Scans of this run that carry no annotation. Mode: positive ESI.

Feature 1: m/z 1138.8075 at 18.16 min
592.422   45
625.427   75
643.427   491
657.494   41
661.439   999
675.478   67
973.842   35
1120.862   201

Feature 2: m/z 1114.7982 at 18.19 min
592.370   36
593.442   39
594.495   34
626.463   56
627.520   37
643.393   192
644.421   467
645.417   240
661.414   427
662.463   999
663.432   685
949.529   65
1001.891   58
1096.862   452

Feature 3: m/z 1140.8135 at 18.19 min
593.338   56
625.503   40
626.378   78
627.492   44
643.437   284
644.434   508
645.479   330
661.460   546
662.444   999
663.413   733
676.526   49
677.517   61
975.890   53
1122.823   492

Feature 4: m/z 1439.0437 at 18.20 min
1263.143   999
1264.143   810

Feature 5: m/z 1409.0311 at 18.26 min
382.207   7
1232.960   94
1233.964   89
1234.969   23
1409.028   999

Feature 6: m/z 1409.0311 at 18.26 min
1233.177   808
1234.146   999
1235.174   351

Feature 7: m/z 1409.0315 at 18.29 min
1233.119   999
1234.105   814

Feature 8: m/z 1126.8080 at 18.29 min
118.000   322
228.944   306
310.337   346
375.207   311
466.418   337
496.023   313
525.273   325
535.449   728
602.522   604
620.534   999
643.381   620
665.389   343
867.404   360
877.637   353

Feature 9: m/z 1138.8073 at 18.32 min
592.440   59
625.435   66
643.426   447
647.423   53
661.444   999
675.474   45
973.731   45
1120.877   234

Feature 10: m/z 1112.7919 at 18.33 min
592.396   54
625.452   46
643.419   559
647.405   56
661.436   999
947.850   47
1094.914   215

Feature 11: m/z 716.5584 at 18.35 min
184.042   884
554.596   330
561.549   999
575.559   69
680.715   64
697.685   163
698.688   624
699.585   37

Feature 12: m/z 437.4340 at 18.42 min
123.074   34
137.068   21
151.038   22
401.409   332
419.419   669
437.440   999

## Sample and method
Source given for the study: soil microbial community
Mass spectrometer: LTQ Orbitrap Velos Pro
Run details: treatment: dry soil, no rewetting; time: 0 min after wet-up; method: LC-MS/MS positive mode, reversed-phase lipidomics; material: arid grassland soil
Title: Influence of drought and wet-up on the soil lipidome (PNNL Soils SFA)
